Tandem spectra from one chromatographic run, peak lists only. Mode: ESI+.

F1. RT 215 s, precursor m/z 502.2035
mz	int
263.1353	61.9
269.1469	14.8
270.1199	100.0
271.1232	26.9
273.1204	33.4
280.1051	22.6
281.1313	14.3
283.1111	18.9
286.1403	13.9
298.1145	27.5
313.1874	16.5
339.1312	18.3
360.1884	42.1
360.2220	14.4
406.2256	35.9
460.2386	22.8
499.2146	15.8
499.2468	23.4
499.2825	14.9
500.2164	17.0
500.2704	14.3
502.2105	16.9

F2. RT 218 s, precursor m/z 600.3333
mz	int
263.1358	16.6
264.1387	2.3
283.1049	1.7
338.2044	1.4
341.1536	90.4
342.1565	9.9
343.1583	2.1
360.1880	100.0
361.1909	16.5
362.1927	1.5
376.2197	1.9
380.1565	1.4
459.2545	3.8

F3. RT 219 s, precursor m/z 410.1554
mz	int
262.1196	8.2
264.0642	2.1
274.1195	4.9
279.1307	2.1
281.1811	2.3
286.1181	2.3
295.1584	4.9
304.1301	12.9
305.1332	2.4
331.2344	2.2
362.1514	2.6
364.1506	100.0
365.1531	14.6
366.1565	2.9
375.2217	6.8
393.2339	18.4
394.0029	2.2
394.2376	3.5
407.1933	4.5
408.1903	3.4
408.2418	7.5
410.1559	4.2

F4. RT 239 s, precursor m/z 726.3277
mz	int
263.1358	1.7
283.1251	2.2
301.1352	2.4
323.1212	2.1
327.1758	2.3
339.1374	2.7
351.1147	100.0
352.1176	13.6
353.1193	2.5
367.1691	2.5
369.1830	1.6
371.1524	1.9
376.2180	4.9
380.1760	2.4
461.1481	1.6
470.1870	21.4
471.1895	5.7
498.1815	40.4
499.1840	10.5
595.2333	5.4
596.2357	2.5
726.3248	2.1

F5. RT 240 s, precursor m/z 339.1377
mz	int
239.0843	6.2
241.1018	7.6
246.1217	6.5
259.0966	5.5
260.1024	14.3
268.1301	13.1
269.1311	5.0
274.1191	82.7
275.1225	18.2
276.1904	4.5
279.1174	67.5
280.1214	8.9
291.2011	4.3
292.1294	15.8
293.1317	6.6
305.1011	17.7
306.1043	4.4
312.1861	6.2
320.1242	26.1
321.1291	8.6
337.2031	6.6
339.1373	100.0

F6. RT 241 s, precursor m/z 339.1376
mz	int
241.1008	10.1
246.1239	11.2
258.0860	4.0
259.0952	4.1
260.1035	13.4
264.1349	3.6
268.1307	11.2
269.1347	4.4
274.1190	100.0
275.1229	29.1
279.1163	42.8
280.1211	3.9
292.1308	25.2
293.1311	7.4
303.1205	4.8
305.1009	28.6
306.1049	4.9
312.1882	7.9
320.1245	49.2
321.1273	17.0
337.2039	5.2
339.1367	43.0

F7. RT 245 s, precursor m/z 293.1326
mz	int
246.0885	11.9
261.1074	5.2
274.0820	36.1
275.0874	4.6
293.1321	100.0

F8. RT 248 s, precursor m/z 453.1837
mz	int
261.0481	1.2
279.0596	53.8
280.0630	5.1
293.0751	9.3
297.0699	52.1
298.0724	4.0
305.1697	1.2
308.2180	2.6
310.1163	1.3
311.0855	12.5
312.0882	1.3
323.1820	100.0
324.1847	11.8
325.1854	2.8
341.1922	50.9
342.1953	6.8
343.1976	1.3

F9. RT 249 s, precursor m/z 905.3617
mz	int
279.0597	9.2
293.0752	1.6
297.0701	57.6
298.0735	3.8
311.0858	14.2
323.1820	11.3
324.1846	1.3
341.1922	100.0
342.1958	15.1
343.1977	1.7
435.1726	1.1
453.1840	36.4
454.1874	4.6

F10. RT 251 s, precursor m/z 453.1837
mz	int
241.1042	1.1
279.0597	59.0
280.0634	4.1
281.0633	1.3
293.0746	6.9
294.0785	1.4
297.0698	58.1
298.0736	4.0
305.1716	1.0
308.2177	1.6
311.0855	9.2
312.0876	1.3
323.1815	100.0
324.1856	11.3
325.1864	1.6
341.1919	58.3
342.1946	6.7
343.1980	1.5

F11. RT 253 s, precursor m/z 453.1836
mz	int
261.0491	1.0
279.0596	62.3
280.0624	4.2
281.0638	1.1
293.0746	4.8
297.0699	67.5
298.0730	4.1
311.0851	8.1
323.1815	100.0
324.1845	12.1
325.1880	1.6
341.1919	60.2
342.1949	9.9
343.1954	1.3

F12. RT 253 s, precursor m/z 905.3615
mz	int
279.0597	10.2
297.0700	60.8
298.0735	4.6
311.0855	9.4
323.1818	10.8
324.1850	1.2
341.1921	100.0
342.1956	16.5
343.1978	2.0
435.1728	1.0
453.1838	35.9
454.1871	4.9

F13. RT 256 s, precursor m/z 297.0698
mz	int
250.1199	100.0
251.0792	6.2
251.1229	33.1
253.1277	7.7
267.0747	6.4
268.1327	4.4

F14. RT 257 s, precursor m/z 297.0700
mz	int
244.9594	5.3
250.1198	100.0
251.0755	4.7
251.1230	19.0
251.2041	5.0
253.1489	5.0
269.0435	4.6
276.9893	6.0
294.1351	4.4

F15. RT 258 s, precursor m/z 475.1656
mz	int
282.1298	0.6
287.0259	1.6
297.0630	1.4
301.0412	4.5
302.0450	0.5
319.0517	7.0
320.0544	1.0
335.1788	4.0
336.1830	0.9
345.1637	0.6
363.1741	39.5
364.1773	7.6
365.1799	0.7
381.1845	24.3
382.1875	3.7
383.1906	0.5
443.1400	0.9
457.1548	1.0
475.1658	100.0

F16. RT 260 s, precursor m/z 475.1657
mz	int
287.0260	1.6
297.0641	0.6
301.0412	4.4
302.0458	0.6
315.0565	0.5
319.0521	6.7
320.0544	0.7
333.0673	0.9
335.1789	3.6
336.1825	0.6
345.1634	1.0
363.1741	39.6
364.1771	7.4
365.1804	0.7
381.1845	24.5
382.1876	4.1
383.1903	0.6
443.1398	0.8
457.1547	0.8
475.1658	100.0

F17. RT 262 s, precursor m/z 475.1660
mz	int
287.0252	1.5
301.0412	3.9
302.0453	0.5
315.0571	0.9
319.0517	6.0
333.0673	1.6
335.1793	3.0
336.1813	0.5
345.1635	1.0
363.1738	42.1
364.1770	6.4
365.1799	0.9
381.1841	23.1
382.1878	3.6
383.1905	0.7
443.1390	0.8
457.1541	0.7
475.1655	100.0

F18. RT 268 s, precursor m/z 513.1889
mz	int
269.0961	17.2
297.0717	6.2
310.1164	8.6
323.1435	51.2
323.1830	6.4
324.1433	11.4
341.1536	33.0
341.1929	9.2
342.1540	9.7
351.1499	6.5
367.1652	8.7
369.1483	33.8
370.1516	7.8
423.1954	26.3
424.1983	8.3
441.2051	79.6
442.2095	19.0
469.1990	100.0
470.2039	13.9
510.2694	7.6
511.2368	6.1
513.1867	20.3

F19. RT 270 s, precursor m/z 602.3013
mz	int
261.0724	12.6
262.1032	4.8
274.1028	2.7
312.1417	2.7
328.1509	21.4
329.1540	3.4
330.1659	22.3
331.1678	4.6
341.1530	3.8
342.2345	4.3
346.1609	100.0
347.1640	20.4
348.1653	4.4
358.1460	2.7
358.1628	2.7
443.2140	8.3
444.2166	2.6
471.2045	4.9
584.2897	5.7
599.2605	7.2
600.2649	2.5
602.3022	14.9

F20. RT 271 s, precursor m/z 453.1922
mz	int
255.1163	6.2
257.1459	2.0
279.0594	77.6
280.0644	2.5
293.0753	9.5
297.0697	65.3
298.0735	3.5
305.1268	2.5
306.1777	1.9
311.0854	9.9
312.0897	2.4
323.1817	100.0
324.1860	15.8
325.1877	2.8
337.1664	6.2
341.1917	55.8
342.1956	11.9
343.1993	2.5
355.1307	2.0
355.1678	16.7
450.2520	4.1
451.2543	2.6

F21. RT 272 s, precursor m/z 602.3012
mz	int
261.0724	12.2
262.1031	6.7
312.1400	7.0
328.1503	25.2
329.1530	5.8
330.1649	18.9
332.1454	11.9
341.1526	4.6
342.2348	19.7
346.1609	100.0
347.1643	24.6
358.1446	13.2
443.2110	11.6
444.2144	4.2
445.2274	9.6
446.2292	5.0
459.2433	6.4
471.2072	4.4
584.2910	5.6
599.2621	13.7
600.2635	5.7
602.3019	9.8

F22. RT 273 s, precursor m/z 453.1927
mz	int
257.1472	8.3
265.0443	4.2
279.0598	74.5
280.0626	8.4
283.0536	5.1
293.0743	9.0
297.0701	54.2
298.0732	6.7
311.0853	11.1
323.1815	100.0
324.1849	14.2
325.1885	3.3
334.2332	4.4
337.1687	10.1
338.1729	4.1
341.1918	62.6
342.1956	9.2
343.1982	3.9
355.1679	8.8
449.1962	3.1
450.2530	10.6
451.2531	10.8

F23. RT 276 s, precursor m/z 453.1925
mz	int
257.1476	4.3
265.0435	25.8
279.0593	35.6
280.0620	4.8
281.0640	3.7
283.0541	30.2
293.0760	3.7
297.0702	54.4
298.0727	4.0
309.1736	4.4
311.0861	7.2
323.1816	100.0
324.1845	19.9
334.2357	10.3
337.1693	9.2
341.1157	4.5
341.1921	54.7
342.1963	9.2
450.2524	13.6
451.1924	4.9
451.2453	4.6
453.1983	3.8

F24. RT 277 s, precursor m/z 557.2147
mz	int
264.1100	5.7
282.1312	11.6
292.1038	6.6
313.1221	7.4
323.1424	53.2
324.1445	7.1
339.1371	31.3
340.1410	11.2
341.1515	6.5
360.1866	6.9
401.2350	4.4
409.1790	5.9
413.1736	11.2
423.1946	44.9
424.1986	12.4
441.2050	6.7
456.1904	4.8
513.2249	100.0
514.2285	24.8
515.2294	5.7
554.2608	5.1
557.2139	62.0

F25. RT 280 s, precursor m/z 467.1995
mz	int
241.1046	7.0
253.0961	2.8
271.1043	5.4
275.0665	2.2
281.1346	2.2
283.0536	3.4
293.0746	78.9
294.0779	12.2
295.0784	2.5
297.0709	6.4
311.0854	100.0
312.0889	7.7
313.0908	2.0
319.1861	5.6
323.1816	5.3
337.1970	95.1
338.1987	15.8
341.1933	9.2
355.2071	68.3
356.2109	16.4
357.2162	2.8
465.2175	1.9

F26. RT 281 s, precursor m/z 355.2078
mz	int
247.1581	3.9
252.1570	15.1
256.1143	5.2
262.2138	43.5
263.2151	5.5
272.2005	7.8
279.0908	3.7
280.2236	3.7
290.2079	80.9
291.2108	14.0
292.1039	8.8
293.1250	3.8
306.2056	6.3
308.2188	100.0
309.2213	24.5
310.2219	3.8
325.1825	4.3
327.1661	4.3
335.1903	6.2
353.1743	5.6
353.2037	4.0
353.2326	4.4

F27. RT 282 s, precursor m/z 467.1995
mz	int
241.1036	4.2
242.1090	1.4
271.1026	4.0
275.0631	3.6
279.0585	1.6
293.0747	72.3
294.0769	7.6
295.0780	2.1
297.0695	2.1
311.0854	97.2
312.0894	8.4
313.0909	2.5
319.1870	4.7
323.1812	2.2
337.1972	100.0
338.2008	14.3
341.1922	2.3
355.2073	63.0
356.2108	15.5
357.2160	1.8
465.2564	1.6
467.1933	1.8

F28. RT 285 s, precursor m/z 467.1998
mz	int
241.1038	9.3
242.1079	1.3
275.0669	3.5
293.0754	65.2
293.2042	1.2
294.0776	9.0
297.0692	2.3
307.1596	1.3
311.0854	98.3
312.0881	12.4
313.0915	1.9
319.1866	5.3
323.1814	1.2
337.1972	100.0
338.2007	17.6
339.2043	2.0
341.1919	2.9
355.2074	71.2
356.2108	14.2
357.2146	1.7
419.2846	4.0
465.2288	1.6

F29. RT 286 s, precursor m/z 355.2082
mz	int
252.1599	4.8
255.1135	4.2
261.1518	4.3
262.2130	4.8
278.1505	5.8
280.2279	3.4
289.2296	4.2
290.2083	58.4
291.2111	12.1
308.2182	100.0
309.2211	22.1
326.0999	4.1
337.1063	5.3
340.0308	4.2
352.1491	5.1
352.2431	3.4
353.1466	4.2

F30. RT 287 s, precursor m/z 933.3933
mz	int
293.0752	6.6
311.0858	75.6
312.0891	4.5
337.1972	7.6
338.2003	1.1
355.2079	100.0
356.2110	13.2
357.2130	1.3
467.1994	37.8
468.2024	4.4
489.1797	1.7

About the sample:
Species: Streptomyces sp. S29 and Botrytis cinerea
Mass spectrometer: Bruker maXis II
Preparation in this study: Sec-butanol extracts of ISP2 cultures, desferrioxamine-rich fractions, LC-MS on a Bruker maXis II.
This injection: treatment: co-culture with Botrytis cinerea; medium: ISP2
Study: Lupine rhizosphere culture collection - Streptomyces sp. S29 coculture dataset
MassIVE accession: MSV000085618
